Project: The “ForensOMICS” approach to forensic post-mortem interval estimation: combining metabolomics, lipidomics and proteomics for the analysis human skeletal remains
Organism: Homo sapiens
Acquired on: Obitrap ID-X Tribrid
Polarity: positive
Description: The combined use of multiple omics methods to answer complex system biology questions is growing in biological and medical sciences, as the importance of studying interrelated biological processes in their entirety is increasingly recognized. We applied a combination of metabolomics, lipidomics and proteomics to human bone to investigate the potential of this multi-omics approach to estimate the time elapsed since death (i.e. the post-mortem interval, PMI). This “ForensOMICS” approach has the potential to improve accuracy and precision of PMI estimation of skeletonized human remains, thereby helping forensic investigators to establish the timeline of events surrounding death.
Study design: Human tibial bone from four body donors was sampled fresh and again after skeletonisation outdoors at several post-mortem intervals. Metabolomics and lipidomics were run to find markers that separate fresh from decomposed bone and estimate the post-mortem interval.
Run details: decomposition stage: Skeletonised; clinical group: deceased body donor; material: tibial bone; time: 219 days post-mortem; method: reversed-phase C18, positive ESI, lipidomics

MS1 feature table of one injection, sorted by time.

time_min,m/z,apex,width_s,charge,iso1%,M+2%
3.87,1125.824,3.3e5,5,-,-,-
3.87,459.395,2.7e5,3,-,-,-
3.87,844.586,2.5e5,13,-,-,-
3.87,478.447,2.4e5,3,-,-,-
3.87,722.578,2.3e5,5,-,-,-
3.87,550.482,2.2e5,6,-,-,-
3.87,835.619,2.1e5,10,-,-,-
3.87,367.336,2.1e5,6,-,-,-
3.87,864.623,2.1e5,9,-,-,-
3.87,486.394,1.9e5,6,-,-,-
3.87,604.439,1.7e5,9,-,-,-
3.87,705.551,1.7e5,5,-,-,-
3.88,1061.627,6.5e5,3,1,55,-
3.88,1039.644,6.5e5,5,-,-,-
3.88,433.389,3.7e5,6,-,-,-
3.88,652.496,3.4e5,5,-,-,-
3.88,450.415,3.4e5,7,1,32,-
3.88,1081.799,3.1e5,9,-,-,-
3.88,738.607,3.1e5,6,-,-,-
3.88,858.601,3.0e5,4,-,-,-
3.88,532.352,3.0e5,7,1,37,-
3.88,887.608,2.8e5,7,-,-,-
3.88,637.518,2.5e5,5,-,-,-
3.88,1084.703,2.4e5,4,1,50,-
3.88,463.378,2.3e5,7,-,-,-
3.88,599.410,2.1e5,6,-,-,-
3.88,444.335,2.0e5,15,-,-,-
3.88,1053.767,2.0e5,10,-,-,-
3.88,746.665,2.0e5,8,-,-,-
3.88,566.457,2.0e5,5,-,-,-
3.88,924.640,1.8e5,6,-,-,-
3.88,1185.845,1.7e5,6,-,-,-
3.91,408.280,2.4e5,6,-,-,-
3.91,608.441,1.7e5,4,-,-,-
3.92,708.562,3.9e5,9,1,49,-
3.92,453.338,2.2e5,5,-,-,-
3.94,1006.664,1.6e5,11,-,-,-
3.95,1050.717,2.0e5,8,-,-,-
3.96,737.597,4.4e5,8,-,-,-
3.97,519.378,3.7e5,10,-,-,-
3.98,691.536,3.0e5,9,1,52,-
3.98,473.318,2.8e5,5,-,-,-
3.98,539.717,2.0e5,3,-,-,-
3.99,490.425,7.6e5,7,1,40,-
3.99,636.486,5.0e5,7,-,-,-
3.99,879.610,4.8e5,9,-,-,-
3.99,518.375,4.5e5,5,-,-,-
3.99,1027.643,4.3e5,8,1,62,-
3.99,920.686,3.8e5,2,-,-,-
3.99,1005.661,3.7e5,9,-,-,-
3.99,902.125,3.4e5,3,-,-,-
3.99,865.594,3.3e5,8,-,-,-
3.99,1096.790,3.2e5,9,-,-,-
3.99,1169.851,3.1e5,9,-,-,-
3.99,514.391,2.5e5,3,-,-,-
3.99,1009.741,2.3e5,3,-,-,-
3.99,779.047,2.1e5,7,-,-,-
3.99,1051.720,2.0e5,7,-,-,-
4.00,368.425,5.2e5,6,1,37,-
4.03,489.313,5.8e5,6,1,46,-
4.03,508.457,5.5e5,9,-,-,-
4.03,513.888,4.8e5,7,-,-,-
4.03,430.425,4.5e5,5,1,41,-
4.03,593.087,3.2e5,7,-,-,-
4.03,558.416,2.9e5,8,-,-,-
4.03,563.541,2.8e5,5,-,-,-
4.03,395.356,2.8e5,3,-,-,-
4.03,392.338,2.7e5,3,-,-,-
4.03,684.538,2.7e5,5,-,-,-
4.03,583.745,2.4e5,3,-,-,-
4.03,866.597,2.1e5,9,-,-,-
4.03,485.356,2.0e5,2,-,-,-
4.03,379.362,1.9e5,11,-,-,-
4.03,718.527,1.9e5,11,-,-,-
4.03,428.410,1.9e5,6,-,-,-
4.03,472.415,1.8e5,6,-,-,-
4.03,735.022,1.8e5,7,-,-,-
4.03,425.311,1.7e5,5,-,-,-
4.04,460.415,6.8e5,6,1,29,-
4.04,429.372,6.4e5,7,-,-,-
4.04,901.623,3.5e5,8,-,-,-
4.04,583.075,3.2e5,5,-,-,-
4.04,509.698,2.1e5,10,-,-,-
4.04,407.350,1.7e5,3,-,-,-
4.06,753.626,4.0e5,6,-,-,-
4.06,1053.660,3.6e5,6,1,60,-
4.06,618.475,3.3e5,6,1,52,-
4.06,536.404,1.7e5,41,-,-,-
4.08,727.603,4.4e5,7,-,-,-
4.08,436.363,3.5e5,11,-,-,-
4.08,612.760,2.4e5,9,3,63,-
4.08,430.376,2.0e5,7,-,-,-
4.08,767.636,1.9e5,4,-,-,-
4.10,734.520,7.0e5,10,-,-,-
4.10,550.418,4.0e5,4,-,-,-
4.10,365.389,3.9e5,5,-,-,-
4.10,727.532,3.8e5,8,1,44,-
4.10,492.456,3.4e5,7,1,51,-
4.10,453.398,2.9e5,11,-,-,-
4.10,665.796,2.4e5,3,-,-,-
